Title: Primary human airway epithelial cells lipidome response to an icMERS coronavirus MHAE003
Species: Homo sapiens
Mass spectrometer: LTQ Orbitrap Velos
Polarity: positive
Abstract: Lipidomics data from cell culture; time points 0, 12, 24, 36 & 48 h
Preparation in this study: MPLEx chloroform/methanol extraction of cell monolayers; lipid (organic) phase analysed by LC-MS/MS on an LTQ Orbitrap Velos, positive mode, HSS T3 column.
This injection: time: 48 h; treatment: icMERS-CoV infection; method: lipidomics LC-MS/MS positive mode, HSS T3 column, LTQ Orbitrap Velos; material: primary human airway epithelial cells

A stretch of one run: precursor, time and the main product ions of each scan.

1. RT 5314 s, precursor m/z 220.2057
69.0979 11
134.0930 14
135.9300 41
139.1358 46
145.9756 18
161.1033 77
174.1787 48
179.2024 20
192.2292 100
204.2419 28
211.2574 33

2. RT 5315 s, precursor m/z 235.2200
119.0887 3
123.1346 4
132.1562 30
136.1208 17
138.1506 83
138.8413 9
153.1516 25
174.1689 4
175.1767 28
177.1400 14
178.2214 100
193.0879 54
217.2333 53
218.2265 21

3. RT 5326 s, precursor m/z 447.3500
114.0005 5
149.0228 100
177.1152 6
184.9866 6
192.0867 6
208.1880 6
215.9954 6
235.1406 17
237.0833 6
361.0249 15
361.4140 6
429.2232 5

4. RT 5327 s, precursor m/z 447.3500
85.1032 13
141.1422 56
141.9673 5
149.1574 10
289.1729 100
290.0680 7
307.3407 38
362.3117 4
363.3521 5
387.3382 11
389.3855 8
429.4396 35
430.4863 20
431.2893 44

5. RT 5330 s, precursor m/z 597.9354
234.1859 10
368.2657 10
410.3659 10
411.6866 10
413.4507 12
416.4914 12
453.4341 10
455.1834 15
475.8593 13
485.0606 10
495.6939 9
509.5095 11
513.3265 78
514.5832 11
525.5333 12
537.7286 45
538.5677 36
539.4821 23
540.4112 14
553.5811 28
554.5746 18
555.7594 9
556.5490 14
561.5991 20
579.6229 98
580.6663 100
581.5989 85
589.0029 10

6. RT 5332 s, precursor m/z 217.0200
113.0994 6
115.0633 5
155.1380 17
157.1809 100
158.1463 49
173.2017 32
176.1451 27
199.1422 90
200.0642 16

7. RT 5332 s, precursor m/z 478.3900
102.1275 4
263.9010 5
304.9034 13
322.9143 35
360.8383 30
418.8554 16
419.8518 100
437.8586 3

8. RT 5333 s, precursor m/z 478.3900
151.1955 13
280.3127 9
341.3753 14
344.0768 13
349.2864 9
357.3038 16
361.1773 16
366.3111 8
371.8376 9
391.4284 9
393.3631 35
394.0959 21
405.4443 10
407.1378 7
415.4856 13
418.1292 23
419.1343 18
420.2628 79
421.2654 41
433.5188 19
434.5200 11
436.2650 12
437.1154 13
442.4323 21
443.4743 35
459.6711 37
461.5602 100
462.4549 19

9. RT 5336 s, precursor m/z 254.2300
139.1656 34
168.0616 7
196.2323 100
197.2477 49
198.0554 3
237.2447 49

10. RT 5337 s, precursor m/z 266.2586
108.1402 3
127.8962 3
133.9581 4
141.1253 8
167.2178 100
167.9616 13
206.2324 15
207.1819 8
221.0837 4
248.2607 38
249.2864 23
250.0017 5

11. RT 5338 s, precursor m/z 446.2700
261.2863 3
330.1444 3
342.2537 8
347.7484 4
361.0792 12
385.4264 3
386.2788 10
387.1424 5
388.2275 17
389.2086 4
411.4135 4
428.4669 19
429.4139 35
430.2015 100
437.5241 5

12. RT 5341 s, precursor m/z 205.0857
116.0063 3
121.1489 5
145.0867 5
147.0002 9
149.1409 94
161.1026 12
163.1172 100
164.1769 15
187.0948 18

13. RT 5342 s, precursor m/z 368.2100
132.1773 100
308.3272 5

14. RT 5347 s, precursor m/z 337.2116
125.1196 3
151.0718 4
169.1876 3
179.0955 10
221.2757 5
222.2177 5
239.2924 5
249.2758 4
252.1915 4
253.2174 8
261.2139 6
266.9496 3
279.2789 23
287.8707 3
293.2000 4
295.2628 10
296.0569 3
297.3556 3
302.2895 4
307.3731 8
319.3700 100
320.3320 24
328.2850 3

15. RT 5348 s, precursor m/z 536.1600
149.0446 38
167.0550 15
221.0838 9
223.0631 9
239.0942 6
281.0507 52
299.0611 100
302.9081 6
304.9043 3
320.9188 14
322.9139 8
341.0167 7
344.9754 12
358.8433 8
359.0278 15
392.8492 3
415.0357 54
417.8562 40
433.8514 6
434.8590 8
451.8616 10
476.7581 9
476.8693 80
503.1055 7

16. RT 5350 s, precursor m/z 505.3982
281.2806 9
311.3239 4
313.3799 4
332.7823 4
335.3773 5
343.2574 4
347.1882 4
359.4245 4
364.9925 8
403.3900 5
408.4114 6
417.2794 5
420.3253 29
421.2387 9
423.3122 4
429.4359 4
445.4165 29
447.3432 17
459.6782 6
461.4195 9
462.3916 4
463.1943 5
469.5493 10
470.5275 7
487.5727 100
488.5374 17
496.2982 5
497.1934 16

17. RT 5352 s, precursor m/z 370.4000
84.0888 5
85.0792 5
134.1214 7
216.9543 6
227.2572 4
239.2589 7
248.1059 4
268.1064 5
276.2657 6
285.1603 22
286.2210 9
287.1613 7
293.3436 4
294.9727 5
296.3373 5
310.3624 28
311.2252 18
312.2705 14
313.2797 14
326.3727 14
327.2815 9
329.2455 24
335.3109 8
353.3565 100
354.1176 7
356.0424 4

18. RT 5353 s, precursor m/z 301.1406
106.1171 25
115.0902 13
118.0905 23
141.0219 30
164.2058 17
169.1580 19
171.0689 43
176.8322 13
178.1820 14
179.1221 68
189.1271 13
203.2258 15
215.1402 54
216.2088 58
217.2724 40
245.0804 61
255.3109 51
257.7936 100
282.7479 95
284.1956 98

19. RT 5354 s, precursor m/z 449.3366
97.0942 40
109.1013 100
113.9181 38
123.1164 83
130.9520 37
154.0301 42
154.9739 43
162.8586 36
172.1566 39
172.1682 32
177.1558 35
179.0280 57
187.8482 36
224.8251 42
245.0525 42
273.0981 48
414.9809 41

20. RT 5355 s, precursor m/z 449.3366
141.1610 6
162.0699 4
179.1119 6
183.1673 3
288.0056 4
289.1626 3
291.2260 5
347.3344 6
349.1902 4
350.2305 6
361.3609 3
362.4013 5
364.2840 4
365.3422 5
367.1913 6
371.4220 4
375.3906 4
389.2054 31
390.3040 9
391.3885 23
392.3560 8
403.6825 4
405.3514 5
406.3090 4
407.4345 6
431.4714 100
432.4892 11
433.3138 15

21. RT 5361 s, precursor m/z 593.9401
116.8702 7
117.1078 8
121.0111 10
126.8561 9
163.1385 8
212.8534 8
267.2663 12
282.3147 24
295.2982 16
296.3320 14
309.3268 33
310.3102 100
327.3368 53
352.1216 8
352.3909 15
360.8405 28
393.0101 9
419.8519 57
466.3003 8
476.8653 12
485.9437 9
576.6525 16
577.1351 27

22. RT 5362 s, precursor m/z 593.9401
239.9692 4
311.3766 4
326.8498 7
338.0423 6
389.4288 7
459.2736 4
495.6014 7
505.6654 7
509.2317 14
515.8157 4
533.3477 11
534.2119 17
534.9542 4
535.7484 9
536.5440 10
537.5516 7
548.6002 4
549.8977 8
551.6543 7
557.9243 8
558.6332 4
559.7045 5
563.9987 4
575.7782 59
576.9152 100
577.8304 7
585.3423 16
586.1882 4

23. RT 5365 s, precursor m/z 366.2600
95.0856 44
154.1195 100
163.1528 18
178.8690 22
250.7455 24
268.2981 71
284.2935 61
290.0856 21
293.1447 22
320.2918 36
345.2790 24
348.2092 28
350.0524 23

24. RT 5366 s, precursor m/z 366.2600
157.9011 13
183.1222 24
207.0180 19
210.9044 15
221.2021 25
239.7953 13
282.3438 20
284.7621 20
305.3805 49
306.3554 100
310.3270 51
311.1989 30
322.6729 36
324.6739 20
331.3419 46
347.8924 48

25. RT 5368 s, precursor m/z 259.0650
104.1206 4
126.9796 6
161.1689 5
162.1681 92
177.2267 6
185.1561 100
186.2274 4
200.2508 23
205.2320 3
209.1369 3
215.2343 5
223.1531 3
242.2547 32

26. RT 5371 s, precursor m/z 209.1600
149.0587 73
149.9741 4
163.1793 3
165.1974 3
167.0777 38
191.1087 100
192.1821 14

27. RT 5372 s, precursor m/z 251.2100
140.1531 3
154.1697 100
175.1787 4
180.1544 9
193.2246 7
194.2000 28
233.2653 29
234.2457 21

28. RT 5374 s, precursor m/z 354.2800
103.1327 100
175.1388 69
337.3883 39

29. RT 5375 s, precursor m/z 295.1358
123.1498 3
177.1248 4
180.2072 50
194.2293 3
198.2549 12
211.0291 4
220.0744 9
221.0561 7
237.2985 19
253.9837 3
277.3486 100
279.0467 3

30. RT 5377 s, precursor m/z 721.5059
184.0729 100
185.0760 6
469.1926 3
595.3332 3
669.1859 4

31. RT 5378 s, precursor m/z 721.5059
184.1257 40
448.4203 10
537.7646 16
554.2385 12
575.2618 15
578.4814 20
595.5481 59
597.7045 25
606.9752 13
623.9485 16
631.9187 10
635.8637 14
636.5929 34
637.4524 27
638.5350 11
647.4602 12
659.9073 11
660.8663 15
661.7109 37
663.1665 25
663.7739 17
677.8445 12
679.4702 14
685.8811 21
691.0437 15
702.9645 67
703.8635 100
704.8265 44

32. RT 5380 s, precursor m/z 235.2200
112.1441 4
121.1379 4
132.1317 35
138.1488 100
165.1389 3
175.1815 15
176.2158 6
193.0924 62
217.2618 52

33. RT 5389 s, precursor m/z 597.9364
355.3950 10
370.1666 10
371.2931 15
411.4713 10
454.3604 13
466.5263 24
494.7414 12
499.1512 9
505.1086 11
506.5836 12
509.8269 10
511.1180 19
512.6821 9
513.4004 68
530.4520 13
537.7936 65
538.7168 35
539.6022 24
540.7043 17
541.5194 13
542.8358 11
552.8616 12
554.2371 28
562.4976 17
579.7828 51
580.6713 100
581.6335 84
589.4260 29

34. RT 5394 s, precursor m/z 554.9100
224.2178 3
313.2813 6
314.3174 8
339.2889 3
371.3382 5
383.2387 5
385.4061 4
397.3892 6
437.2397 4
468.8958 3
469.6643 11
470.3765 11
472.7939 4
492.3124 3
494.4424 10
495.4112 13
496.4800 7
497.3710 16
508.4710 4
509.5279 3
510.4276 4
511.4548 5
512.5171 5
513.4680 6
518.8863 5
536.7192 73
537.8218 100
538.7874 4

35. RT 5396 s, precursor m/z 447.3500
99.1084 16
141.1827 65
149.0881 8
235.1796 8
287.7556 4
289.2014 100
307.2496 28
362.2276 8
363.2812 4
387.2917 11
389.4453 7
429.4402 27
430.5149 10
431.2938 38

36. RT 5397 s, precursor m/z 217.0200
72.1000 3
130.0044 9
135.0782 3
157.2028 100
158.0663 47
176.1699 61
177.0891 4
181.2209 7
199.2335 93
200.2051 14

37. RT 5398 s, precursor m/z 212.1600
112.0278 4
126.1139 37
141.1204 17
151.1197 8
155.1959 100
156.1247 6
170.2201 23
171.1186 4

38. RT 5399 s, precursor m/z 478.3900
95.0857 3
102.1274 4
123.1165 4
167.9932 4
263.9007 17
281.9113 11
304.9039 17
322.9142 40
359.8441 7
360.8380 61
418.8549 17
419.8518 100
437.8634 4

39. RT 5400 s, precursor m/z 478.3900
195.1160 5
309.2975 9
331.3221 5
336.3438 5
337.2589 7
347.3979 17
349.3303 6
357.3254 6
361.1136 10
365.2687 6
391.4087 9
393.2363 17
394.1795 11
405.4777 6
406.4931 6
411.4100 5
418.3705 17
419.2934 15
420.4085 35
421.5028 14
432.8990 7
436.7319 12
441.8503 7
443.5387 13
446.4482 5
449.4896 6
460.5261 100
461.4894 67

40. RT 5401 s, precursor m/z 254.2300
138.1503 100
139.1534 50
152.1970 36
153.1915 17
155.2029 11
169.1412 5
170.0876 4
194.2489 35
197.9066 6
212.1624 22
212.9069 5
218.2716 7
237.2742 75
237.9394 9
